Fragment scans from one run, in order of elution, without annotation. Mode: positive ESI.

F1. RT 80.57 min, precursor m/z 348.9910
331.385:100 291.264:28 267.045:17 289.263:14 332.282:12 330.320:12 195.226:12 321.285:10 305.173:8 186.972:7 273.150:7 277.207:7 275.158:6 235.161:6 293.168:6 313.327:6 307.156:5 264.065:5 209.168:5 303.315:5 237.267:5 193.044:5 306.164:5 233.148:4 125.166:4 165.156:4 149.105:4 151.084:3

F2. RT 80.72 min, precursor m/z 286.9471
104.992:100 177.067:12 205.043:3 204.958:2 222.872:1 208.033:1 213.112:1 204.860:1 160.975:1 224.966:1

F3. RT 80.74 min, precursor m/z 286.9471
104.922:100 269.196:55 204.910:18 229.008:15 227.140:13 270.152:9 268.177:9 213.072:8 244.132:6 245.128:6 176.872:6 251.139:6 241.255:6 228.289:6 243.185:5 259.146:4 252.192:4 225.090:4 223.017:3 122.974:3 155.079:3 215.214:3 161.034:3 238.932:2 197.147:2 196.054:2 246.042:2 201.143:2

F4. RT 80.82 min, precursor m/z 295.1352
277.172:100 237.150:26 235.043:24 179.025:14 278.177:14 259.283:12 249.141:11 221.085:10 181.058:9 207.164:9 253.075:8 276.266:7 177.092:6 239.149:6 122.997:6 137.022:5 251.053:5 149.012:5 236.037:5 267.239:4 195.041:4 231.211:4 193.094:4 209.077:4 99.044:3 263.151:3 211.186:3 111.029:3

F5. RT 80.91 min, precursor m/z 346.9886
329.265:100 289.118:47 287.222:42 186.937:20 305.114:20 328.400:14 286.179:13 265.120:13 288.248:13 285.332:13 259.243:12 303.375:12 304.255:11 330.265:10 273.092:9 291.333:8 301.358:8 203.062:8 201.209:7 204.180:7 319.363:7 223.177:7 123.055:7 227.119:6 302.339:6 245.261:6 257.135:5 209.114:5

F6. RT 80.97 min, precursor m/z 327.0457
266.986:100 224.979:48 267.010:26 223.994:26 249.974:14 266.005:14 98.984:13 267.992:8 183.022:5 233.035:4 174.991:3 153.069:2 163.034:2 197.078:2 253.140:2 141.996:2 137.057:2 245.149:2 267.959:2 216.989:1 133.086:1 229.100:1 195.100:1 104.992:1 165.997:1 222.992:1

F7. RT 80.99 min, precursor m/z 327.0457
266.948:100 309.217:34 250.938:25 310.263:10 245.022:9 308.267:7 137.038:7 285.198:7 197.103:6 177.098:5 269.083:5 253.221:5 268.220:4 239.196:4 174.989:3 183.039:3 291.291:3 133.045:3 195.113:3 181.127:3 155.106:3 123.039:2 284.180:2 283.158:2 265.249:2 193.057:2 223.157:2 213.118:2

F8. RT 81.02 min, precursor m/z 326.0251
266.989:100 266.006:44 224.979:17 223.978:4 265.005:3 222.993:2 248.974:1

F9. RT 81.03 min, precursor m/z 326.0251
266.064:100 308.339:50 267.085:40 307.319:36 268.175:12 309.331:12 265.141:10 252.241:9 269.185:6 289.338:6 284.107:5 238.142:5 263.217:5 183.104:5 282.220:4 279.259:4 241.024:4 211.113:3 251.149:3 193.025:3 233.214:3 280.183:3 244.179:3 182.054:3 291.281:3 137.175:2 237.247:2 209.097:2

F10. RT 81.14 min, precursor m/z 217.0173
157.048:100 173.129:42 155.146:39 199.132:37 175.098:15 157.943:13 59.051:9 175.971:5 159.075:5 115.082:5 189.210:5 171.040:5 111.136:4 200.016:4 129.030:4 161.039:3 156.131:3 114.059:3 142.987:3 150.163:2 181.040:2 86.099:2 121.107:2 173.805:2 162.968:1 133.013:1 130.020:1 169.175:1

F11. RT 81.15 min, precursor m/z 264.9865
222.976:100 264.987:79 223.978:20 221.992:9 247.242:5 247.971:3 97.101:2 95.085:2 241.988:2 224.978:2 207.003:2 109.101:2 135.117:1 149.132:1 121.101:1 111.116:1 123.117:1 205.973:1 251.983:1

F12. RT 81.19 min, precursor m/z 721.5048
661.326:100 703.623:99 183.958:48 639.172:44 663.503:37 702.700:35 636.718:27 704.725:26 662.468:19 659.716:18 635.764:17 647.564:15 685.925:14 575.626:13 597.644:13 469.338:13 677.871:13 640.161:11 643.418:11 685.092:10 563.313:10 595.427:10 537.608:10 605.382:8 465.557:8 561.742:8 679.340:8 664.339:8

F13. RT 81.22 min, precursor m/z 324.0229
264.987:100 264.003:44 222.976:18 239.000:4 179.026:2 306.168:2 138.001:1 180.025:1 265.086:1

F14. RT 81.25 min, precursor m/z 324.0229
306.274:100 264.054:79 305.293:71 265.018:62 307.320:33 239.002:18 266.173:17 179.085:17 180.110:15 282.180:15 263.288:15 281.248:13 277.264:11 268.200:10 278.281:10 177.177:9 224.061:9 181.112:8 261.157:8 251.231:7 207.141:7 236.269:7 208.179:7 137.143:6 287.299:6 246.825:6 193.152:6 139.060:6

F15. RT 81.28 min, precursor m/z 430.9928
98.984:100 104.992:70 208.953:47 311.295:45 210.950:23 343.015:8 312.299:8 320.917:7 318.922:6 342.016:5 366.863:4 341.016:3 111.105:3 360.672:3 249.893:3 323.198:3 346.689:3 96.059:3 108.126:3 339.753:3 115.964:3

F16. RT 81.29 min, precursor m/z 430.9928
413.255:100 320.885:88 311.308:63 318.855:48 349.123:41 236.981:37 373.175:32 371.127:31 412.320:25 343.106:25 372.220:14 104.892:14 414.226:14 208.881:11 388.312:11 370.433:10 389.204:10 312.351:9 346.056:8 269.058:8 385.411:7 244.870:7 225.128:7 387.200:7 259.197:7 325.182:6 347.298:6 331.254:6

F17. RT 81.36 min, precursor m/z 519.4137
501.417:100 459.267:38 461.240:26 502.423:24 435.157:12 437.215:12 445.384:9 475.326:8 483.366:8 434.288:8 255.064:7 476.535:7 431.366:7 462.378:6 433.428:6 503.512:6 457.351:6 311.265:5 179.095:5 283.188:5 359.310:4 460.262:4 335.241:4 195.070:4 403.399:4 293.277:4 387.244:4 418.160:4

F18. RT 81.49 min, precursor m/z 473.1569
417.218:100 195.036:67 237.083:37 361.155:28 103.075:10 104.992:9 296.940:5 116.967:4 305.092:4 226.177:3 439.374:3 421.965:3 209.080:3 208.125:3 253.138:3 364.419:3 126.093:2

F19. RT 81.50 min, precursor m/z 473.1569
417.298:100 237.058:100 455.399:34 456.360:13 454.450:11 415.308:11 413.252:10 195.037:10 391.243:9 429.221:6 412.466:5 399.336:5 389.053:4 431.245:4 388.330:4 445.410:4 341.236:3 362.942:3 385.398:3 253.220:3 359.096:3 329.363:3 287.092:3 437.440:3 387.728:3 357.044:3 267.247:3 175.158:3

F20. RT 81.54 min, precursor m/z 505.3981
487.397:100 488.421:38 497.116:35 445.390:34 447.285:27 417.389:14 461.496:12 423.152:11 469.501:10 443.410:9 403.191:9 420.210:8 429.144:7 431.481:6 343.270:6 424.145:6 444.725:5 459.503:5 421.169:5 389.370:5 401.320:5 351.282:5 335.223:5 463.456:5 419.239:4 363.239:4 448.427:4 418.495:4

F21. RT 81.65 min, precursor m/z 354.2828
103.034:100 175.055:52 337.222:28 336.285:21 294.263:7 296.187:5 295.182:5 267.125:4 318.352:3 312.300:3 335.384:2 269.097:2 313.209:2 280.242:2 297.159:2 319.387:2 222.153:2 272.180:2 266.259:1 163.159:1 238.173:1 182.095:1 292.286:1 345.096:1 234.946:1 311.360:1 209.146:1 87.118:1

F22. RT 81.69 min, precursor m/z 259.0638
216.950:100 241.212:90 156.925:48 199.135:39 240.191:29 198.134:19 177.050:19 215.098:15 242.131:14 223.038:12 200.256:11 231.142:10 213.108:10 201.108:9 123.094:9 175.133:8 132.998:8 151.189:6 216.097:6 185.047:6 183.200:6 121.102:5 149.139:5 186.164:5 221.000:5 203.175:4 169.019:4 111.001:4

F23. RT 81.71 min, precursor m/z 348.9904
331.361:100 291.232:27 289.217:20 267.047:13 332.340:11 303.287:11 261.271:10 307.145:9 313.329:8 187.084:7 305.227:7 340.370:6 163.213:5 306.290:5 225.134:5 191.218:5 287.355:5 312.226:5 317.230:5 277.317:5 250.243:4 233.092:4 321.383:4 288.284:4 181.089:4 97.076:4 247.202:4 293.245:4

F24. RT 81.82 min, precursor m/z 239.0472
196.039:100 116.968:58 197.040:52 179.027:49 195.036:43 138.000:42 180.995:28 117.971:26 162.000:21 182.154:12 222.185:5 134.979:4 196.169:4 180.011:4 156.011:4 138.985:3 221.202:2 164.144:2 181.082:2 124.111:2 138.128:2 152.990:2 152.891:1 118.975:1 120.973:1 178.159:1 139.969:1 221.128:1

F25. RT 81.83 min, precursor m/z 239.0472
195.936:100 178.958:98 196.962:52 194.961:44 221.111:41 182.025:12 222.203:11 180.985:8 220.114:7 193.134:6 178.115:6 133.050:5 124.064:3 137.983:3 179.929:2 177.074:2 164.116:2 123.060:2 140.983:2 163.121:2 109.130:2 135.051:2 165.159:2 194.130:1 111.104:1 137.012:1 167.168:1 142.073:1

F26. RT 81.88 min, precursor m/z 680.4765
662.603:100 663.481:63 624.368:49 620.323:36 622.344:29 623.115:22 621.233:20 595.315:15 596.202:12 661.632:11 606.397:10 584.317:9 599.332:8 608.541:8 603.733:8 625.444:7 455.294:7 638.656:7 637.613:7 516.112:6 568.332:6 393.451:6 650.517:6 664.447:6 343.138:6 535.480:6 636.588:5 574.026:5

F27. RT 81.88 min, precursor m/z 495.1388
259.065:100 439.203:66 383.140:41 327.078:11 217.017:2 109.101:1 104.992:1 435.242:1 97.101:1

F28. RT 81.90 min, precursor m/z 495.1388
259.048:100 439.216:97 477.416:21 435.143:15 383.266:8 476.447:7 413.291:7 437.403:4 311.217:3 436.427:3 459.304:3 452.913:3 309.182:3 421.258:2 407.373:2 478.404:2 365.212:2 313.083:2 410.194:2 337.245:2 291.150:2 393.282:2 432.393:2 307.168:1 295.158:1 453.698:1 405.362:1 433.392:1

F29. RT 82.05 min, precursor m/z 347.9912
330.319:100 329.329:67 288.068:60 331.218:39 304.356:29 290.141:21 287.178:19 235.142:17 248.091:17 289.101:15 312.221:14 286.297:13 340.281:13 223.139:13 262.977:13 307.054:12 306.291:12 161.050:11 231.265:11 205.113:10 311.372:10 220.180:10 189.006:10 260.183:10 222.141:10 239.232:10 179.117:10 317.316:9

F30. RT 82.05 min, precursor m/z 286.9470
104.992:100 177.067:7 205.045:3 204.955:2 222.872:1 224.964:1

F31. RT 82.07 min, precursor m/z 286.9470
104.950:100 269.224:45 228.789:18 268.201:15 204.944:14 227.116:12 270.173:9 245.122:8 226.053:8 177.092:8 244.124:7 213.204:7 242.159:5 251.194:4 241.175:4 243.218:4 175.042:4 259.166:3 185.021:3 155.081:3 216.183:3 203.164:2 137.966:2 109.052:2 224.946:2 180.029:2 123.138:2 201.153:2

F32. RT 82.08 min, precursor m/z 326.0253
266.986:100 224.979:52 223.994:25 267.010:22 249.974:12 266.005:12 98.984:11 267.993:7 233.036:4 174.991:3 153.069:3 183.022:2 197.078:2 163.034:2 215.025:2 251.047:2 245.149:2 229.100:2 253.139:2 267.062:1 162.998:1 216.987:1 137.057:1 267.048:1 141.995:1 171.082:1 207.975:1

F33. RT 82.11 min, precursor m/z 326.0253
267.035:100 251.001:43 309.253:28 308.268:12 197.078:10 183.019:10 253.202:10 245.143:9 285.327:8 310.202:8 269.198:8 266.135:7 268.115:6 239.293:6 137.025:6 133.022:5 281.324:5 284.717:4 123.066:4 181.025:4 164.079:4 265.165:4 195.190:4 283.176:4 220.998:3 174.979:3 249.296:3 163.015:3

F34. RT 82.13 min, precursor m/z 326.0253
266.989:100 266.005:43 224.979:18 223.978:4 265.004:2 222.993:2 248.974:1

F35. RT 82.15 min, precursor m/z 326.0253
266.000:100 308.210:37 267.027:27 307.233:21 265.137:14 309.181:12 284.186:7 268.135:6 283.333:4 289.308:4 180.118:4 291.295:4 183.085:3 233.224:3 193.221:3 123.037:3 298.278:3 297.312:3 280.279:3 207.038:2 182.029:2 248.171:2 237.156:2 209.113:2 86.098:2 240.970:2 211.993:2 137.048:2

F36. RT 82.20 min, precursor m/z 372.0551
228.901:100 315.011:34 314.003:11 104.992:8 162.008:2 195.036:2 297.984:1 187.876:1 298.977:1 120.981:1 283.263:1

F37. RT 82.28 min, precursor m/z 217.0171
157.002:100 173.043:47 199.021:47 155.025:20 157.917:9 175.126:8 115.055:6 174.073:6 114.032:5 111.043:5 147.097:4 129.056:3 189.155:3 181.128:3 176.059:3 95.033:2 162.093:2 160.116:2 185.156:2 161.031:2 97.003:2 171.091:1 187.840:1

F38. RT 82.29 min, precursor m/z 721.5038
184.073:100 185.077:12 400.998:10 258.257:7 636.345:7 222.147:6 488.536:6 255.120:6 641.489:6 277.769:6 612.919:5 184.216:5 98.003:5 261.928:5 177.929:5

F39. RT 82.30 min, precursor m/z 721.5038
703.776:100 661.390:69 184.053:44 704.632:38 703.008:37 663.732:27 575.674:21 597.651:19 662.147:17 636.736:17 685.626:16 637.337:15 533.346:14 633.653:14 639.419:14 591.642:12 640.282:12 665.575:11 663.012:11 678.352:10 635.714:10 690.813:10 705.761:9 675.689:9 577.267:8 463.550:8 658.622:8 619.442:8

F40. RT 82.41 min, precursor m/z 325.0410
265.054:100 307.256:83 306.226:21 267.111:20 266.004:19 289.298:15 279.306:10 237.177:9 283.189:9 308.356:8 264.112:8 251.166:8 263.272:7 243.066:6 181.059:6 223.073:5 221.220:5 193.162:5 209.208:4 212.162:4 282.228:4 281.190:4 233.182:3 122.952:3 247.189:3 199.137:3 151.120:3 211.237:3

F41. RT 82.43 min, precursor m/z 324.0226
306.259:100 264.123:68 305.219:67 265.073:65 307.219:30 179.075:21 266.048:20 180.016:18 263.169:15 278.287:12 287.345:12 277.222:12 296.326:11 288.318:11 281.207:10 239.160:10 267.180:9 282.176:8 249.202:8 208.964:7 280.230:7 268.280:6 197.238:6 207.199:6 176.104:6 235.223:6 212.111:6 181.059:6

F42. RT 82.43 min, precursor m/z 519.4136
445.241:100 123.117:91 401.067:74 95.086:73 453.274:64 128.150:63 181.083:63 370.307:63 463.813:63 179.026:61 270.986:60 112.987:59 234.206:56 444.311:53 431.197:53

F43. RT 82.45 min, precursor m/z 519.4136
501.517:100 459.222:43 461.303:20 502.447:18 445.396:15 437.248:15 460.336:14 483.531:14 434.209:14 435.173:12 431.396:8 239.215:7 281.195:6 417.498:5 357.357:5 462.359:5 387.315:5 403.371:5 500.876:5 311.315:5 151.175:5 377.261:5 235.152:4 476.485:4 491.587:4 475.282:4 443.330:4 405.217:4

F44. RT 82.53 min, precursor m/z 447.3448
289.065:100 141.021:80 307.108:40 85.020:28 99.011:21 148.890:9 429.318:8 287.849:4 387.084:4 430.431:2 431.049:2 83.012:2 389.156:2 428.445:2 167.022:1 365.007:1 411.331:1

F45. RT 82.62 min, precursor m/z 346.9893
329.273:100 289.184:42 186.980:40 287.204:33 303.113:26 203.129:22 283.050:21 305.029:19 264.861:18 291.184:18 288.077:17 205.253:15 301.277:15 123.073:14 259.185:13 305.841:11 219.186:11 149.166:11 319.312:10 177.051:9 276.097:9 312.208:9 211.074:8 223.222:8 193.107:8 165.118:7 273.177:7 345.132:7

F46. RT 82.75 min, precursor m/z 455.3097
437.294:100 373.112:37 395.235:33 397.229:31 325.226:30 315.208:24 371.162:23 438.358:18 329.264:17 267.153:15 367.224:14 381.146:14 359.074:12 419.262:11 281.104:10 370.133:8 323.249:8 309.178:7 311.205:6 307.160:6 273.123:6 409.420:6 213.116:6 283.184:6 337.353:6 383.195:6 369.449:6 335.243:5

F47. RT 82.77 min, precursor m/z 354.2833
102.971:100 175.006:52 337.220:27 336.228:21 294.087:6 296.055:5 294.962:4 318.234:3 269.113:3 267.131:3 297.137:2 280.168:2 319.276:2 312.135:2 266.208:2 181.041:2 164.045:2 271.779:2 273.218:1 309.179:1 286.754:1 270.065:1 308.256:1 222.200:1 118.970:1 279.220:1 338.167:1 206.021:1

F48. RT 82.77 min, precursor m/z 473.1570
417.218:100 195.036:81 237.083:40 361.156:34 104.992:14 103.075:10 116.968:9 296.942:7 158.003:4 267.122:4 399.193:4 363.181:4 187.820:3 233.908:3 152.913:3 118.850:3 198.947:3 232.253:3 465.241:3 168.962:3 401.459:3 97.060:3 207.964:3

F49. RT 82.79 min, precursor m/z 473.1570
236.992:100 417.209:85 413.254:23 455.386:21 415.206:13 456.301:9 454.360:9 194.956:9 388.057:9 385.206:7 390.999:7 412.474:6 437.424:5 399.387:5 389.215:5 428.498:4 287.075:4 362.854:3 343.177:3 431.150:3 361.205:3 310.945:3 330.205:3 416.000:3 327.154:3 355.269:3 427.417:2 341.246:2

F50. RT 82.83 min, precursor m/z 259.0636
216.956:100 241.193:89 176.989:39 156.907:36 242.189:17 199.158:16 201.110:13 240.260:12 189.173:9 185.221:9 163.115:8 218.022:7 231.200:7 198.193:6 147.087:6 200.225:5 213.164:5 150.137:5 186.919:5 230.163:4 133.013:4 159.079:4 111.088:3 115.055:3 215.126:3 145.118:3 223.122:3 214.219:3

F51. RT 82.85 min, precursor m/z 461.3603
149.023:100 179.026:11 222.978:9 401.250:9 109.101:9 181.083:7 195.098:7 205.188:7 250.939:6 387.173:6 378.868:6 288.073:6 104.897:6 191.922:6 244.737:6 145.062:6 136.825:6 105.079:6 433.840:5 191.043:5 344.381:5 203.828:5

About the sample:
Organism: Homo sapiens
Mass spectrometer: LTQ Orbitrap Velos
Time: 3 hours
Treatment: MERS-CoV delta35 mutant infection
Material: Calu-3 2B4 cells
Method: lipidomics, positive mode
Study: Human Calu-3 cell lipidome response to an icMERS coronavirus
